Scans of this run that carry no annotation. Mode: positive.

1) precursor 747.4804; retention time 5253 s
184.0731[100] 185.0781[14] 307.1008[7] 463.2232[8] 469.3267[23] 606.5524[12] 635.6349[7] 664.3448[6] 716.4742[7] 747.4850[42]

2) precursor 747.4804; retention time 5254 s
184.1428[5] 301.1171[16] 469.3957[100] 606.7748[5] 729.7606[2] 730.6865[4]

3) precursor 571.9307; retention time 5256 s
327.2864[19] 431.2366[40] 432.2098[48] 487.3261[49] 511.6951[18] 553.4486[36] 554.5379[100] 555.5223[54] 562.9159[84] 563.8367[41]

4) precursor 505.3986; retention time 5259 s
226.0551[10] 253.1587[20] 368.9422[22] 418.0754[25] 445.2101[11] 456.3936[11] 487.2504[100] 488.3639[31] 489.0877[13] 497.0665[85]

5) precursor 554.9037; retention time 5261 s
296.3303[38] 297.3338[100] 298.3367[55] 300.3264[7] 301.3271[7] 302.3334[7] 305.8461[7] 308.8643[7] 419.8522[10] 536.6042[45]

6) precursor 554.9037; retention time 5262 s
298.3643[3] 469.3925[5] 470.4121[8] 494.5176[3] 495.4006[3] 536.6693[20] 537.8535[100]

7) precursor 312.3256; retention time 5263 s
206.8569[12] 227.0067[50] 239.2964[27] 252.1512[15] 253.0518[38] 257.2611[17] 267.2457[13] 284.3467[50] 294.3571[100] 295.2728[49]

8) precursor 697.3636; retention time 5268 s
305.3813[13] 311.3658[13] 323.2972[100] 340.0598[18] 552.6248[8] 580.6791[11] 639.5247[8] 679.8988[30] 680.5125[45] 688.4429[10]

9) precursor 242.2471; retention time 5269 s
86.0363[13] 101.0630[56] 143.1810[100] 182.1069[100] 183.1169[42] 196.2301[59] 199.8794[19] 224.0562[56] 225.2264[22] 226.1345[15]

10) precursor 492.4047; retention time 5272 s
259.8099[14] 270.2719[26] 371.1359[13] 433.3572[23] 436.2744[18] 447.3125[83] 450.4948[17] 454.0917[16] 474.4968[100] 475.3773[67]

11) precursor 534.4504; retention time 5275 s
288.9082[15] 296.3334[16] 300.9117[10] 347.9218[20] 372.8431[10] 415.8598[62] 416.8563[11] 474.8719[100] 475.8761[30] 492.8844[12]

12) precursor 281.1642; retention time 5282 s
104.9602[15] 104.9908[17] 109.9452[14] 112.1267[13] 149.0234[81] 150.0261[100] 151.0282[99] 214.7952[14] 236.8957[14]

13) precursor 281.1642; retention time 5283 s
149.0476[11] 150.0530[10] 151.0241[10] 205.0518[27] 206.1188[43] 207.0688[100] 239.2261[2] 245.2598[5] 263.2333[9] 264.3098[7]

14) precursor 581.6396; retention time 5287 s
296.3185[23] 297.3346[12] 302.1819[10] 313.3740[11] 352.3426[12] 525.2672[9] 562.6956[99] 563.6471[100] 564.6604[38]

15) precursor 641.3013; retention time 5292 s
249.2933[4] 267.2563[49] 283.2748[3] 284.3204[3] 340.0285[7] 510.7000[3] 516.5755[2] 524.7360[5] 623.3426[14] 624.3048[100]

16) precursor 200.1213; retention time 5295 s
68.0601[18] 86.0810[28] 103.0965[18] 114.1381[8] 139.9676[20] 140.8604[15] 158.9340[38] 164.9959[9] 182.0955[56] 183.1525[100]

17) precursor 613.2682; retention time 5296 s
283.2963[7] 340.0430[13] 356.0703[6] 357.1357[8] 358.1631[13] 515.1832[6] 553.3560[6] 594.5629[15] 595.5594[25] 596.3218[100]

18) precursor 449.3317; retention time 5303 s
85.0773[45] 141.1157[73] 142.1568[69] 149.1229[6] 287.9250[5] 289.1943[42] 290.2149[95] 291.1966[100] 308.2978[20] 309.2548[42]

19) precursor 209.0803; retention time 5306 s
139.1397[5] 149.0504[100] 167.1047[48] 182.1861[9] 191.0042[85]

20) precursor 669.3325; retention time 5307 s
277.3196[12] 283.2070[6] 294.7247[5] 295.3427[76] 311.3573[6] 340.0309[28] 550.8818[7] 552.5883[14] 650.8514[16] 652.2147[100]

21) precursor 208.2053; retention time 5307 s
182.1893[1] 208.2056[100]

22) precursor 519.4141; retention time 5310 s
270.9509[41] 326.2878[22] 351.3528[24] 391.1366[22] 434.0738[34] 459.3264[72] 461.2918[81] 483.5848[31] 501.4386[67] 502.3956[100]

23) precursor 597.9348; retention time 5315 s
334.4007[20] 341.3202[25] 371.2794[31] 442.2910[19] 537.9221[22] 538.7664[22] 539.4796[49] 540.5515[31] 580.3665[100] 581.2536[43]

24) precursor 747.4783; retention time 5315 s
184.0731[100] 185.0766[11] 237.8700[6] 283.2640[7] 469.3283[21] 549.3825[6] 580.2455[6] 606.5488[8] 676.8640[7] 747.4894[61]

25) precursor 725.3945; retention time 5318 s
333.3376[22] 339.9999[20] 351.2912[100] 364.2679[20] 365.3013[19] 608.8853[37] 666.5823[43] 706.7319[28] 707.7104[28] 708.3779[43]

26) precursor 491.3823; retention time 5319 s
213.0105[18] 270.2287[41] 379.4215[30] 431.1625[36] 435.2147[44] 445.4146[19] 456.1268[19] 473.3688[96] 474.4743[100] 482.8247[46]

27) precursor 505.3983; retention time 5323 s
342.4000[26] 369.4142[35] 420.8051[26] 445.7928[31] 447.2932[37] 464.6902[31] 478.5321[24] 487.5867[100] 488.4628[33] 496.9648[70]

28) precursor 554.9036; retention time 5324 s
354.0993[3] 469.3717[6] 470.3503[11] 495.8256[2] 536.5641[20] 537.9301[100] 538.7152[3]

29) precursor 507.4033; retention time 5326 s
112.1180[67] 191.1054[83] 238.9793[68] 243.0174[100] 259.0106[63] 282.9756[99] 301.7142[57] 321.0630[59] 363.2823[61] 473.6891[59]

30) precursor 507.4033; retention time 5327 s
253.0846[26] 426.0857[22] 444.3199[18] 447.4886[84] 448.4448[21] 449.4658[33] 461.5397[18] 489.5167[100] 490.1387[19] 499.1964[32]

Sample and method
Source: Homo sapiens
Mass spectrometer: LTQ Orbitrap Velos
This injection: time: 0 h; material: primary human microvascular endothelial cells; extract: MPLEx chloroform phase (lipids); treatment: mock infection; method: lipidomics, positive mode, HSS T3 column, LTQ Orbitrap Velos
Data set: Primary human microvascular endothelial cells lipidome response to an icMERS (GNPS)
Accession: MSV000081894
